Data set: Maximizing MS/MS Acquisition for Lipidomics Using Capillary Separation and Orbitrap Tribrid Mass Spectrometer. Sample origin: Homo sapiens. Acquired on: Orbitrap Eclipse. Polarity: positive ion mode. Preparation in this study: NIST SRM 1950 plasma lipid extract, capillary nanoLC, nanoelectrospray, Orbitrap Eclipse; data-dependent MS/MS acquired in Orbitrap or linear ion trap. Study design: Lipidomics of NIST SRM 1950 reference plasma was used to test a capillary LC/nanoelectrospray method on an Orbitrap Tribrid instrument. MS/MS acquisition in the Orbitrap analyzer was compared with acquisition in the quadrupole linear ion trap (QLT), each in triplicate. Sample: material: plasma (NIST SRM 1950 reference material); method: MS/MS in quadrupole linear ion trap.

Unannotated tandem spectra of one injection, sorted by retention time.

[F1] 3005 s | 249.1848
Short | 190.989
Medium | 59.057, 69.927, 88.121, 94.920, 105.072, 120.058, 121.027, 122.003, 122.874, 132.135, 133.078, 134.062, 135.138, 148.185, 149.065, 156.826, 157.992, 161.989, 163.049, 174.861, 176.078, 180.097, 187.191, 189.973, 193.039, 207.854, 208.211
Tall | 57.022, 79.023, 81.055, 101.064, 131.026, 194.091, 204.084, 231.979

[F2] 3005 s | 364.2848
Short | 57.965, 74.081, 250.916, 252.028, 286.997
Medium | 56.988, 148.961, 149.962
Tall | 88.095, 102.133

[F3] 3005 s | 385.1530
Short | 56.956, 102.098, 102.919, 226.285, 228.028, 231.000, 239.879, 240.249, 245.815, 281.956, 297.942, 299.841, 315.178, 359.259, 369.219
Medium | 73.052, 75.055, 91.032, 99.047, 149.019, 150.989, 166.995, 221.124, 222.050, 222.949, 225.907, 228.988, 239.062, 297.137, 299.158, 300.256, 300.977
Tall | 225.040, 226.993, 241.134, 358.674

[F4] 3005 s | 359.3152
Short | 54.960
Medium | 100.059, 270.167
Tall | 99.064

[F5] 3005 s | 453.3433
Short | 71.078, 82.978, 89.067, 123.096, 133.021, 134.836, 141.071, 142.966, 184.106, 199.016, 220.052, 225.097, 232.992, 239.071, 257.100, 270.976, 306.979, 327.038, 330.302, 333.222, 356.814, 369.226, 395.044, 418.398, 425.359
Medium | 117.056, 125.048, 210.000, 227.115, 326.305, 335.163, 335.877, 336.233, 435.657
Tall | 209.073, 435.235

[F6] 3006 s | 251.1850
Short | 57.903, 94.918, 105.937, 110.055, 121.977, 123.061, 125.032, 137.884, 171.991, 178.072, 195.767, 208.149, 229.105, 241.961
Medium | 59.902, 88.123, 99.101, 101.126, 105.074, 120.118, 135.158, 149.066, 149.916, 154.004, 163.177, 191.157, 191.980, 205.969, 207.219, 209.102, 210.037, 224.152, 234.121
Tall | 56.953, 196.107, 235.120

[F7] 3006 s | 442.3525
Short | 56.944, 59.999, 71.068, 84.060, 100.987, 115.075, 116.865, 141.990, 164.802, 175.213, 182.123, 227.161, 303.270, 329.354, 340.392, 356.408, 356.799, 357.214, 358.900, 372.084, 378.072, 382.383, 400.732, 424.456, 425.258
Medium | 100.059, 353.093, 372.895
Tall | 59.078, 88.090, 99.068, 102.086

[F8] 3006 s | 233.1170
Short | 54.908, 144.154, 151.103, 167.992, 218.062
Medium | 58.983, 69.074, 71.020, 80.876, 83.095, 86.912, 92.973, 95.031, 99.132, 105.059, 109.056, 130.929, 135.069, 145.084, 147.024, 159.145, 169.176, 177.038, 177.809, 187.162, 188.111, 190.971, 205.235, 216.053, 217.166, 219.068
Tall | 56.957, 107.018, 121.054, 173.058, 215.001

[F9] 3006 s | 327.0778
Short | 56.966, 91.050, 152.944, 220.744, 229.138, 229.960, 233.140, 234.184, 240.100, 244.019, 252.042, 286.104
Medium | 73.088, 98.989, 225.081
Tall | 221.099, 238.922

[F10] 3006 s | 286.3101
Short | 99.868, 108.948, 173.224, 208.131
Medium | 54.931, 58.018, 69.070, 70.075, 71.964, 83.036, 89.056, 95.105, 97.085, 111.092, 124.994, 135.105, 141.861, 142.971, 144.925, 160.896, 162.986, 187.887, 200.796, 202.131, 203.948, 214.038, 218.835, 223.116, 241.053, 244.173, 254.166, 269.053, 270.033
Tall | 57.018, 85.016, 153.064

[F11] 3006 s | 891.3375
Short | 151.188, 168.004, 247.242, 856.114
Medium | 83.064, 87.941, 286.849, 295.162, 314.730, 321.835, 428.808, 438.910, 464.784, 495.848, 501.785, 548.759, 549.675, 568.426, 577.417, 582.783, 605.871, 623.471, 652.301, 656.977, 657.630, 675.865, 689.984, 697.030, 707.219, 735.221, 747.217, 747.687, 785.143, 820.327, 866.322
Tall | 314.389

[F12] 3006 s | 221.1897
Short | 56.995, 136.967, 161.043, 165.004, 179.034
Tall | 72.976, 91.013

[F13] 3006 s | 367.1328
Short | 141.993, 165.163, 245.039, 263.306, 291.287, 326.074, 333.036, 353.905, 354.264
Medium | 56.961, 58.917, 198.120
Tall | 101.048, 197.067

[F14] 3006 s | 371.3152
Short | 73.952, 91.960, 113.002, 129.982, 167.010, 177.173, 277.336, 300.894, 356.066, 361.695
Medium | 56.993, 70.994, 75.106, 92.948, 102.115, 111.078, 112.106, 128.964, 131.167, 147.033, 148.021, 149.094, 149.992, 151.052, 168.914, 271.185, 285.031, 285.957, 286.305, 355.168, 356.912, 357.371, 359.941
Tall | 73.044, 91.099, 286.961

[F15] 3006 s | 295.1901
Short | 56.961
Medium | 73.021, 91.100, 227.007
Tall | 224.961

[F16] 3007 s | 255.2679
Short | 92.980, 212.923
Medium | 66.975, 70.969, 81.007, 83.120, 85.043, 87.981, 95.120, 97.083, 99.032, 107.017, 110.953, 112.149, 114.072, 121.019, 123.161, 129.002, 135.149, 139.091, 142.054, 143.042, 145.146, 149.126, 153.080, 157.063, 163.145, 166.840, 173.102, 181.160, 185.144, 195.074, 210.823
Tall | 54.915, 56.944, 69.023

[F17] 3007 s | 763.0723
Short | 96.988, 184.170, 185.203, 225.964, 282.963, 302.962, 358.012, 390.232, 397.673, 424.761, 426.800, 428.474, 438.748, 486.354, 488.072, 497.277, 503.415, 509.484, 511.515, 512.547, 525.705, 534.218, 537.917, 581.993, 583.981, 592.663, 592.970, 620.071, 622.609, 719.256, 746.343
Medium | 103.116, 286.334, 580.119
Tall | 88.005, 101.998

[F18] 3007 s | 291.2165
Short | 44.937, 71.098, 81.042, 83.087, 85.065, 101.037, 104.944, 109.041, 111.085, 133.079, 137.094, 147.008, 157.189, 163.011, 175.133, 178.979, 202.962, 205.035, 218.891, 231.092, 243.155, 249.265, 273.140
Medium | 58.997, 123.013, 135.071, 212.963
Tall | 56.958, 121.008, 197.009

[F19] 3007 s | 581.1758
Short | 137.140, 222.886, 330.195, 393.741, 408.250, 413.006, 420.082
Medium | 88.099, 123.073, 187.143, 197.900, 218.963, 295.076, 353.812, 359.970, 382.215, 411.123, 411.457, 438.846, 444.535, 449.949, 480.459, 497.906, 506.550, 508.358, 521.271, 526.190, 537.640, 547.495, 550.252
Tall | 197.026, 381.870, 412.073, 424.008, 465.899, 507.881

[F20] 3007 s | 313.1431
Short | 67.005, 79.074, 83.091, 85.026, 104.969, 147.051, 167.192, 175.115, 177.028, 187.145, 211.168, 273.151, 297.126
Medium | 55.920, 68.955, 71.093, 82.043, 88.081, 97.107, 111.133, 149.990, 151.017, 156.952, 159.065, 185.042, 224.812, 225.183, 227.036
Tall | 57.055, 81.032, 90.989, 91.971, 139.072, 148.994, 203.097, 226.110

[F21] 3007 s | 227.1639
Medium | 73.068
Tall | 54.927, 83.093

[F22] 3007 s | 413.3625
Medium | 56.971, 58.947, 66.967, 86.118, 87.029, 87.994, 122.922, 129.147, 133.095, 171.137, 189.074, 215.223, 248.999, 259.162, 266.022, 269.130, 281.093, 294.345, 312.881, 338.972, 341.338, 354.702, 355.316, 355.865, 356.865, 358.220, 369.298, 385.326, 385.748, 395.442, 400.015
Tall | 71.030, 85.077, 101.096, 111.102, 357.742

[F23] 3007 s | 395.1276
Short | 88.001, 253.752, 265.268, 306.824, 307.192, 339.141, 352.673, 367.349
Medium | 56.935, 71.028, 82.999, 88.917, 95.075, 133.130, 142.046, 142.931, 193.046, 196.854, 197.197, 202.147, 203.257, 208.845, 209.887, 229.133, 264.955, 275.237, 280.693, 300.853, 301.224, 317.389, 335.277, 353.016, 356.735, 377.226
Tall | 121.049, 225.028

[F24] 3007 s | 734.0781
Short | 103.080, 111.966, 186.083, 196.860, 201.062, 245.205, 385.302, 395.658, 413.878, 425.816, 426.714, 441.744, 466.062, 467.960, 486.544, 513.070, 522.971, 527.201, 550.117, 550.474, 552.741, 568.234, 625.634, 639.421, 650.074, 715.693
Medium | 88.070, 184.034, 468.749, 507.984, 510.791, 536.941, 542.963, 605.882, 727.388
Tall | 102.084

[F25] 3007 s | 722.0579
Short | 73.915, 89.106, 257.096, 383.784, 384.809, 439.866, 466.801, 469.433, 483.505, 563.249, 600.525, 663.305
Medium | 102.087
Tall | 88.104

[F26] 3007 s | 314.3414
Short | 56.925, 79.038, 99.065, 153.104, 226.029
Medium | 149.951
Tall | 91.082, 92.093, 149.072, 225.059

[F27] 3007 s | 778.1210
Short | 384.840, 387.232, 719.443
Medium | 358.915, 386.192, 386.785, 394.119, 401.686, 406.134, 427.764, 433.157, 443.813, 468.821, 485.798, 500.928, 510.898, 512.087, 512.487, 529.258, 543.977, 553.660, 554.931, 566.855, 579.757, 593.976, 595.383, 621.632
Tall | 102.123, 428.803, 470.873, 512.950, 516.821, 544.941, 580.942, 608.172, 718.041

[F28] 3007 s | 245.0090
Medium | 56.001, 56.994, 68.965, 71.103, 72.927, 85.903, 88.029, 95.101, 97.042, 107.068, 111.112, 125.109, 133.059, 137.060, 141.095, 143.052, 146.961, 156.952, 171.059, 172.941, 175.044, 182.972, 186.950, 189.109, 203.040, 218.954, 235.031
Tall | 54.989, 83.073, 98.999, 118.996, 121.111, 144.951, 160.932, 162.991, 217.137

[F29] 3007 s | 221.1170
Short | 88.059, 96.108, 124.165, 138.126, 148.049, 162.069, 166.046, 207.857
Medium | 86.987, 179.997
Tall | 73.020, 74.026, 91.095, 92.035

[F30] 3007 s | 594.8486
Medium | 87.922, 112.138, 199.166, 311.377, 328.363, 339.134, 357.064, 373.123, 385.989, 400.123, 401.125, 412.792, 433.002, 443.191, 445.766, 470.525, 482.672, 484.026, 485.339, 485.855, 501.098, 510.944, 523.251, 524.805, 553.060, 587.968
Tall | 356.689, 358.768, 400.656, 409.303, 428.913, 442.847, 443.922, 457.874, 484.742, 512.934

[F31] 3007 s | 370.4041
Short | 176.024, 204.136, 215.127, 216.261, 259.326
Medium | 56.959, 71.028, 81.067, 83.112, 95.082, 96.099, 97.063, 109.038, 110.093, 121.102, 123.091, 135.132, 136.074, 147.083, 148.120, 149.971, 161.114, 162.162, 168.039, 175.134, 190.197, 234.184, 244.214, 260.187, 281.990, 299.046, 354.876
Tall | 149.012, 167.090, 300.056, 356.788

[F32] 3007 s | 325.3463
Short | 87.014, 98.997, 166.933, 177.078, 219.014
Medium | 54.958, 58.965, 81.063, 84.945, 95.070, 101.071, 101.992, 109.044, 111.090, 115.128, 121.161, 122.857, 135.124, 150.958, 153.003, 175.156, 199.136, 225.141, 237.111, 251.118, 265.078, 268.113, 283.205, 297.115, 307.114, 308.007
Tall | 56.977, 68.949, 71.069, 83.116, 97.082

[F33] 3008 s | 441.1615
Short | 159.149, 354.715, 371.127, 399.010
Medium | 352.150, 356.986
Tall | 99.072

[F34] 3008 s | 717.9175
Medium | 184.067, 387.154, 400.681, 401.233, 401.868, 424.956, 428.960, 441.692, 443.805, 471.001, 482.937, 484.852, 485.336, 495.998, 497.901, 498.840, 507.942, 511.510, 516.762, 525.736, 528.975, 551.742, 553.897, 566.036, 566.827, 580.949, 593.904, 607.898, 608.242
Tall | 356.725, 384.802, 386.725, 486.031, 512.890, 523.776, 544.759

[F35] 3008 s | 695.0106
Short | 120.943, 358.911, 387.107, 400.950, 401.991, 427.704, 443.020, 444.758, 457.858, 485.987, 526.583, 553.165, 554.043, 590.875, 636.882
Medium | 386.681, 402.708, 428.853, 443.799, 469.770, 470.825, 559.826, 587.060
Tall | 512.944, 528.027, 555.029

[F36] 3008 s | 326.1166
Short | 61.929, 85.057, 90.930, 95.072, 102.055, 108.927, 145.003, 147.016, 164.045, 175.111, 185.913, 196.035, 203.159, 208.985, 224.191, 238.037, 251.976, 253.122, 277.215, 308.094, 309.296
Medium | 56.950, 83.052, 88.068, 89.095, 117.061, 120.989, 164.957, 183.159, 283.893
Tall | 59.000, 241.880, 242.263

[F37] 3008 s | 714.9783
Medium | 286.264, 355.871, 381.774, 384.075, 398.461, 398.888, 399.828, 424.851, 440.981, 441.659, 450.713, 465.860, 492.580, 494.839, 513.141, 521.597, 535.885, 548.924, 563.434, 576.955, 590.903, 591.381, 604.733, 605.160, 655.882, 664.121, 678.788, 697.200
Tall | 121.088, 425.813, 467.860, 482.696, 509.938, 513.830, 542.114, 577.975

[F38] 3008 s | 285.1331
Short | 92.954, 103.084, 109.003, 137.119, 147.045, 173.107, 179.080, 183.136, 201.177, 211.193, 225.077, 239.170, 267.066
Medium | 54.954, 62.961, 69.048, 71.056, 80.983, 83.034, 85.073, 89.027, 95.023, 99.105, 105.043, 116.931, 121.088, 125.109, 142.048, 142.982, 144.133, 145.145, 161.023, 162.995, 271.041
Tall | 56.966, 268.936

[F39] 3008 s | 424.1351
Short | 100.942, 101.981, 133.171, 224.997, 250.258, 352.227, 353.050, 356.088, 366.227, 367.918, 386.800
Medium | 89.018, 354.144, 382.027, 406.357
Tall | 98.970, 353.666

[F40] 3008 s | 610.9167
Short | 73.044, 91.128, 220.975, 240.019, 286.028, 356.837, 372.098, 384.851, 393.434, 401.890, 415.838, 420.889, 427.032, 441.840, 469.181, 483.768, 488.942, 510.918, 514.799, 525.976, 542.865
Medium | 239.228, 285.048, 299.001, 299.876, 468.811, 472.830
Tall | 355.105, 356.080
